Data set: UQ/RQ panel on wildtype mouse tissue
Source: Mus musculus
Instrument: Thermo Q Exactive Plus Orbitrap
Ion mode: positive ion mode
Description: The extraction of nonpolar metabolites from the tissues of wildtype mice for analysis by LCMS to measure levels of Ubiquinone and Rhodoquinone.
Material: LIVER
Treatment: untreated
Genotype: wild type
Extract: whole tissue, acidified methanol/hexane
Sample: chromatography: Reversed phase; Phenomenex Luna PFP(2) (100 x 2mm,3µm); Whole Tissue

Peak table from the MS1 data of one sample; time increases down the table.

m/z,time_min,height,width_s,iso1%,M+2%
857.558,0.76,1.8e4,2,-,-
928.573,0.76,1.7e4,1,-,-
881.518,0.76,1.7e4,1,-,-
856.586,0.76,3.5e4,5,-,-
850.552,0.76,2.2e4,4,-,-
759.282,0.76,2.2e4,7,-,-
840.555,0.76,2.1e4,3,-,-
918.541,0.76,1.9e4,3,-,-
864.525,0.76,1.7e4,4,-,-
927.509,0.76,1.9e4,14,-,-
864.533,0.76,1.8e4,3,-,-
900.545,0.77,2.1e4,11,-,-
875.535,0.77,2.1e4,9,-,-
943.535,0.77,1.7e4,1,-,-
940.518,0.77,1.6e4,3,-,-
826.546,0.78,3.3e4,8,-,-
880.578,0.78,1.7e4,6,-,-
738.514,0.78,2.8e4,8,-,-
941.486,0.79,2.8e4,20,-,-
826.554,0.79,2.2e4,2,-,-
748.565,0.79,1.8e4,2,-,-
869.497,0.79,1.9e4,7,-,-
942.501,0.79,2.2e4,2,-,-
736.576,0.79,1.8e4,17,-,-
758.937,0.80,1.7e4,3,-,-
721.556,0.80,1.8e4,8,-,-
874.538,0.80,3.4e4,11,-,-
877.552,0.81,2.1e4,2,-,-
907.592,0.81,2.1e4,4,-,-
821.597,0.81,3.2e4,2,-,-
866.511,0.81,2.2e4,8,-,-
759.282,0.81,2.1e4,15,-,-
870.535,0.81,1.7e4,7,-,-
792.310,0.82,1.7e4,1,-,-
731.531,0.82,2.7e4,7,-,-
802.534,0.82,1.9e4,6,-,-
725.529,0.82,1.8e4,16,-,-
799.541,0.83,1.9e4,3,-,-
857.533,0.83,1.8e4,8,-,-
868.489,0.83,3.4e4,7,-,-
878.567,0.83,1.9e4,1,-,-
908.518,0.83,1.8e4,10,-,-
853.523,0.84,2.7e4,11,-,-
792.250,0.84,1.9e4,4,-,-
912.553,0.84,1.9e4,12,-,-
875.526,0.84,1.8e4,1,-,-
882.488,0.84,2.3e4,1,-,-
942.509,0.84,2.1e4,3,-,-
848.539,0.84,2.8e4,4,57,-
822.587,0.84,2.3e4,3,-,-
846.566,0.84,1.9e4,3,-,-
903.571,0.84,1.8e4,5,-,-
882.501,0.85,2.3e4,1,-,-
839.541,0.85,1.9e4,6,-,-
753.559,0.85,1.7e4,12,-,-
768.787,0.85,2.3e4,10,-,-
869.494,0.85,1.9e4,2,-,-
840.547,0.85,2.8e4,20,-,-
855.573,0.85,2.7e4,4,-,-
795.042,0.85,1.9e4,15,-,-
878.570,0.85,1.8e4,2,-,-
868.499,0.86,3.4e4,2,-,-
875.535,0.86,1.7e4,1,-,-
773.588,0.86,2.9e4,17,-,-
942.502,0.86,2.0e4,7,-,-
861.535,0.86,1.9e4,3,-,-
903.571,0.86,1.8e4,1,-,-
856.563,0.87,3.2e4,2,-,-
931.530,0.87,1.6e4,9,-,-
892.494,0.87,1.7e4,2,-,-
822.589,0.88,2.1e4,2,41,-
688.569,0.88,1.7e4,2,56,-
876.550,0.89,3.9e4,7,-,-
789.472,0.89,3.9e4,1,-,-
769.266,0.89,2.1e4,2,-,-
798.599,0.89,3.7e4,11,-,-
869.509,0.89,1.8e4,2,-,-
824.600,0.89,1.8e4,4,-,-
868.485,0.89,3.6e4,5,-,-
791.038,0.89,1.8e4,26,-,-
731.548,0.89,1.8e4,3,-,-
799.544,0.89,1.6e4,3,82,-
890.587,0.90,2.1e4,1,-,-
846.562,0.90,1.7e4,1,-,-
911.543,0.90,2.6e4,2,-,-
827.547,0.90,1.7e4,3,-,-
877.533,0.91,2.0e4,2,-,-
890.574,0.91,1.8e4,3,-,-
855.568,0.91,2.6e4,3,-,-
907.598,0.91,1.8e4,5,-,-
848.549,0.92,2.5e4,1,-,-
796.042,0.92,2.1e4,23,-,-
878.570,0.92,1.6e4,7,-,-
779.547,0.92,2.5e4,17,-,-
792.249,0.92,1.8e4,2,-,-
916.533,0.92,2.7e4,14,-,-
802.530,0.92,2.2e4,2,-,-
883.524,0.92,1.7e4,2,-,-
600.502,0.92,1.9e4,18,-,-
751.547,0.93,2.6e4,12,-,-
738.516,0.93,2.2e4,3,-,-
874.545,0.93,2.9e4,1,-,-
731.531,0.93,2.4e4,2,-,-
848.547,0.94,2.5e4,3,-,-
803.543,0.94,1.8e4,2,-,-
855.579,0.94,2.2e4,1,-,-
769.266,0.95,2.1e4,2,-,-
826.537,0.95,2.1e4,3,-,-
731.550,0.95,1.9e4,1,-,-
839.542,0.95,1.9e4,3,-,-
868.493,0.96,3.4e4,2,-,-
860.497,0.96,2.7e4,6,-,-
843.523,0.97,2.3e4,5,-,-
821.588,0.97,3.1e4,3,-,-
866.510,0.97,2.0e4,17,-,-
892.497,0.97,1.6e4,7,-,-
861.527,0.98,2.2e4,7,-,-
748.568,0.98,2.0e4,11,-,-
869.494,0.98,2.2e4,2,-,-
855.564,0.98,2.2e4,5,-,-
731.551,0.99,2.0e4,5,-,-
801.682,0.99,1.8e4,7,-,-
868.491,1.00,3.5e4,2,-,-
853.511,1.00,2.6e4,3,-,-
903.572,1.00,1.6e4,8,-,-
856.569,1.00,2.9e4,2,-,-
861.525,1.01,2.1e4,9,-,-
942.508,1.01,2.1e4,7,-,-
843.517,1.01,2.2e4,2,-,-
848.550,1.01,2.0e4,2,-,-
869.504,1.01,1.6e4,2,-,-
856.560,1.02,2.9e4,1,-,-
857.533,1.02,2.2e4,6,-,-
853.526,1.02,2.1e4,3,-,-
878.565,1.02,1.8e4,1,-,-
799.545,1.02,1.8e4,9,-,-
882.507,1.02,1.9e4,5,-,-
800.610,1.02,1.6e4,2,-,-
876.545,1.03,3.6e4,4,-,-
839.544,1.03,2.3e4,3,-,-
822.591,1.03,2.2e4,11,-,-
890.577,1.03,1.7e4,2,-,-
827.547,1.03,1.7e4,10,-,-
798.601,1.03,3.2e4,6,-,-
874.538,1.03,3.1e4,3,63,-
848.537,1.04,1.8e4,2,-,-
803.536,1.04,2.4e4,15,-,-
869.497,1.05,2.0e4,3,-,-
600.490,1.05,1.7e4,1,-,-
860.494,1.05,2.7e4,7,-,-
788.028,1.05,1.7e4,5,-,-
907.616,1.06,1.8e4,1,-,-
769.267,1.06,2.0e4,1,-,-
884.520,1.07,4.1e4,14,-,-
839.540,1.07,1.7e4,1,-,-
856.539,1.07,2.8e4,2,-,-
846.566,1.07,2.1e4,4,-,-
799.541,1.07,2.3e4,4,-,-
908.514,1.08,1.8e4,6,-,-
869.477,1.08,2.2e4,1,-,-
857.534,1.08,2.1e4,4,-,-
912.553,1.08,1.7e4,8,-,-
768.929,1.08,1.7e4,1,-,-
822.471,1.08,1.7e4,2,-,-
860.506,1.09,2.5e4,1,-,-
738.518,1.09,2.2e4,27,-,-
843.516,1.09,2.1e4,2,-,-
803.535,1.09,2.5e4,11,-,-
877.547,1.09,1.8e4,2,-,-
890.574,1.09,1.8e4,13,-,-
874.533,1.10,2.6e4,2,-,-
759.282,1.10,1.9e4,3,-,-
731.549,1.11,1.8e4,3,-,-
903.581,1.11,1.6e4,2,-,-
868.485,1.11,4.0e4,7,58,-
708.505,1.11,1.9e4,10,-,-
840.541,1.11,1.9e4,1,-,-
802.539,1.11,2.3e4,7,-,-
843.525,1.12,2.5e4,9,-,-
702.537,1.12,2.1e4,4,-,-
869.506,1.12,1.7e4,2,-,-
876.545,1.13,3.3e4,8,-,-
821.592,1.13,3.1e4,8,-,-
877.534,1.13,1.9e4,2,-,-
942.509,1.13,1.9e4,3,-,-
840.551,1.13,2.5e4,3,-,-
848.539,1.13,2.3e4,5,-,-
892.497,1.13,1.8e4,2,-,-
868.489,1.14,4.0e4,8,44,-
848.549,1.14,1.8e4,1,-,-
748.567,1.14,1.8e4,2,-,-
860.509,1.14,2.9e4,2,-,-
753.560,1.14,1.7e4,12,-,-
731.549,1.15,1.9e4,3,-,-
623.498,1.16,2.6e4,2,-,-
768.929,1.16,1.8e4,3,-,-
870.525,1.16,1.7e4,3,-,-
658.510,1.17,2.4e4,3,-,-
840.538,1.17,2.0e4,3,-,-
903.572,1.18,1.6e4,2,-,-
769.265,1.18,2.5e4,1,-,-
839.542,1.18,2.0e4,7,-,-
784.286,1.18,1.9e4,39,-,-
875.526,1.18,1.9e4,8,-,-
882.502,1.18,1.8e4,7,-,-
878.568,1.18,1.7e4,3,-,-
848.549,1.19,2.4e4,2,-,-
890.594,1.19,2.3e4,2,-,-
877.550,1.19,1.7e4,3,-,-
822.601,1.19,1.6e4,2,-,-
869.490,1.19,2.2e4,3,-,-
822.476,1.19,1.8e4,2,-,-
892.501,1.19,1.7e4,4,-,-
856.557,1.20,3.3e4,2,-,-
860.493,1.20,2.8e4,2,-,-
886.544,1.20,2.8e4,10,-,-
942.519,1.20,1.7e4,1,-,-
877.533,1.20,1.7e4,2,-,-
853.521,1.20,2.9e4,33,-,-
875.534,1.20,1.7e4,1,-,-
900.544,1.20,1.6e4,23,-,-
826.544,1.20,2.3e4,3,-,-
748.569,1.20,1.7e4,2,-,-
883.529,1.20,1.6e4,3,-,-
614.483,1.21,2.7e4,3,-,-
802.538,1.21,2.7e4,16,-,-
789.628,1.21,3.1e4,7,-,-
886.535,1.21,2.3e4,2,-,-
821.587,1.22,2.7e4,3,-,-
843.512,1.22,2.2e4,2,-,-
798.603,1.22,2.9e4,2,-,-
857.533,1.22,2.0e4,7,-,-
759.282,1.22,1.9e4,8,-,-
876.536,1.22,2.8e4,2,-,-
839.526,1.22,2.0e4,3,-,-
827.549,1.22,1.8e4,5,-,-
869.494,1.23,2.3e4,3,-,-
783.041,1.23,2.2e4,24,-,-
731.547,1.23,1.8e4,2,-,-
882.502,1.23,1.8e4,2,-,-
848.539,1.23,1.9e4,2,-,-
857.523,1.24,2.4e4,1,-,-
768.181,1.24,2.0e4,59,-,-
840.547,1.25,2.7e4,30,-,-
900.541,1.25,1.6e4,2,-,-
748.573,1.25,2.2e4,8,-,-
908.515,1.25,1.7e4,11,-,-
721.555,1.26,1.9e4,31,-,-
799.544,1.26,1.7e4,11,-,-
857.537,1.26,1.7e4,3,-,-
839.543,1.26,1.8e4,2,-,-
878.564,1.26,1.7e4,2,-,-
907.619,1.27,1.8e4,1,-,-
791.037,1.27,1.7e4,17,-,-
768.929,1.27,1.6e4,1,-,-
856.564,1.27,3.3e4,1,-,-
798.591,1.28,2.7e4,1,-,-
860.490,1.28,2.3e4,1,-,-
846.564,1.28,1.9e4,3,-,-
884.524,1.29,3.1e4,1,-,-
876.536,1.29,2.5e4,2,-,-
769.266,1.30,2.4e4,8,-,-
731.550,1.30,2.0e4,3,-,-
875.533,1.30,2.0e4,5,-,-
800.615,1.30,1.6e4,1,-,-
900.548,1.31,1.8e4,6,-,-
731.546,1.31,1.7e4,1,-,-
860.494,1.31,2.4e4,1,-,-
869.481,1.31,2.1e4,2,-,-
890.573,1.32,2.0e4,2,-,-
857.537,1.32,1.8e4,4,-,-
868.499,1.32,3.6e4,1,-,-
860.509,1.32,2.2e4,5,-,-
789.624,1.32,3.0e4,8,-,-
874.532,1.32,2.9e4,9,70,-
902.572,1.33,2.1e4,1,65,-
942.515,1.33,2.0e4,4,-,-
862.519,1.33,1.6e4,1,-,-
860.497,1.33,2.2e4,1,-,-
874.544,1.34,2.9e4,1,-,-
803.537,1.34,2.3e4,17,-,-
784.285,1.34,1.8e4,6,-,-
861.525,1.34,1.8e4,8,-,-
882.503,1.34,1.7e4,3,-,-
843.520,1.35,2.4e4,18,-,-
799.546,1.35,1.7e4,6,-,-
890.595,1.35,2.4e4,1,-,-
860.497,1.35,2.2e4,3,-,-
759.282,1.35,1.9e4,4,-,-
911.543,1.36,3.1e4,1,-,-
798.600,1.37,2.7e4,2,-,-
868.497,1.37,3.5e4,4,-,-
822.587,1.37,2.2e4,6,-,-
856.549,1.37,3.6e4,1,-,-
890.574,1.38,1.8e4,5,-,-
926.515,1.38,1.9e4,7,-,-
848.549,1.38,3.2e4,8,-,-
869.492,1.38,2.1e4,6,-,-
902.586,1.38,3.1e4,6,40,-
731.548,1.38,1.8e4,4,-,-
877.552,1.38,1.7e4,3,-,-
886.542,1.39,2.7e4,12,-,-
850.548,1.39,1.7e4,2,-,-
884.520,1.39,4.1e4,45,-,-
839.544,1.39,1.8e4,3,-,-
848.538,1.40,2.2e4,2,67,-
942.512,1.40,1.9e4,6,-,-
907.600,1.40,1.7e4,4,-,-
826.548,1.40,2.6e4,5,-,-
759.280,1.41,1.7e4,4,-,-
860.497,1.41,2.5e4,2,-,-
844.532,1.41,1.9e4,7,-,-
672.525,1.42,3.4e4,3,37,-
857.533,1.42,2.0e4,5,-,-
846.567,1.42,1.7e4,4,-,-
874.533,1.42,2.7e4,3,-,-
875.522,1.43,1.8e4,5,-,-
798.596,1.43,3.0e4,3,-,-
798.582,1.44,2.4e4,1,-,-
731.545,1.44,1.8e4,3,-,-
784.284,1.44,1.8e4,7,-,-
869.511,1.44,1.8e4,4,-,-
866.513,1.44,1.8e4,5,-,-
925.504,1.45,2.5e4,2,-,-
843.514,1.45,2.0e4,2,-,-
861.524,1.46,1.8e4,4,-,-
890.575,1.46,1.8e4,1,-,-
798.601,1.46,3.0e4,1,-,-
890.594,1.46,2.5e4,3,-,-
902.590,1.46,2.4e4,1,-,-
864.519,1.46,1.7e4,2,-,-
868.493,1.47,3.3e4,2,-,-
848.547,1.47,2.6e4,5,-,-
802.541,1.47,2.5e4,3,-,-
788.026,1.47,1.7e4,7,-,-
623.495,1.47,2.3e4,2,-,-
821.593,1.47,2.8e4,5,-,-
731.529,1.47,2.2e4,1,-,-
902.572,1.47,1.8e4,1,-,-
759.281,1.47,1.7e4,2,-,-
748.571,1.48,1.9e4,12,-,-
876.549,1.48,3.1e4,8,-,-
822.582,1.48,1.9e4,2,-,-
875.535,1.48,1.8e4,6,-,-
861.529,1.48,2.0e4,4,-,-
798.596,1.49,2.7e4,2,-,-
902.589,1.49,2.5e4,2,-,-
826.549,1.49,2.4e4,2,-,-
839.542,1.49,1.9e4,8,-,-
868.501,1.49,3.2e4,1,-,-
768.788,1.49,3.3e4,34,-,-
866.516,1.49,1.8e4,3,76,-
817.553,1.49,1.7e4,4,-,-
623.504,1.50,2.5e4,4,-,-
856.567,1.50,3.1e4,2,-,-
768.929,1.50,1.7e4,4,-,-
821.597,1.50,2.6e4,1,-,-
902.580,1.51,2.6e4,2,-,-
878.581,1.51,1.8e4,1,-,-
890.576,1.51,1.8e4,1,-,-
860.504,1.52,2.4e4,4,-,-
802.550,1.52,2.7e4,4,-,-
731.551,1.52,2.1e4,3,-,-
821.585,1.52,2.7e4,6,78,-
890.595,1.53,2.3e4,1,-,-
731.532,1.53,1.9e4,1,-,-
801.681,1.53,2.0e4,42,-,-
875.520,1.54,1.7e4,3,-,-
748.580,1.54,2.1e4,1,-,-
882.501,1.55,1.7e4,2,-,-
769.267,1.55,2.2e4,2,-,-
902.590,1.56,2.5e4,5,-,-
816.549,1.56,3.3e4,17,-,-
774.594,1.56,3.2e4,43,-,-
773.585,1.56,3.2e4,52,-,-
801.697,1.56,2.4e4,2,-,-
753.561,1.56,2.0e4,19,-,-
942.508,1.56,1.9e4,2,-,-
821.595,1.57,2.3e4,1,-,-
784.285,1.57,1.9e4,28,-,-
857.533,1.57,1.9e4,3,-,-
868.502,1.57,3.2e4,3,-,-
768.788,1.57,3.1e4,11,-,-
916.532,1.57,3.1e4,31,-,-
748.574,1.57,1.9e4,12,-,-
902.570,1.57,1.8e4,1,-,-
721.558,1.57,1.7e4,12,-,-
846.562,1.57,1.7e4,2,-,-
868.492,1.57,3.4e4,7,-,-
802.548,1.58,2.6e4,1,-,-
798.600,1.58,2.9e4,2,-,-
839.530,1.58,2.1e4,2,-,-
799.666,1.59,1.7e4,5,-,-
759.282,1.59,1.7e4,4,-,-
800.621,1.59,1.6e4,1,-,-
875.518,1.59,1.9e4,1,-,-
796.044,1.60,2.2e4,8,54,-
907.602,1.60,2.0e4,11,-,-
902.570,1.60,1.9e4,2,-,-
876.555,1.60,3.1e4,7,-,-
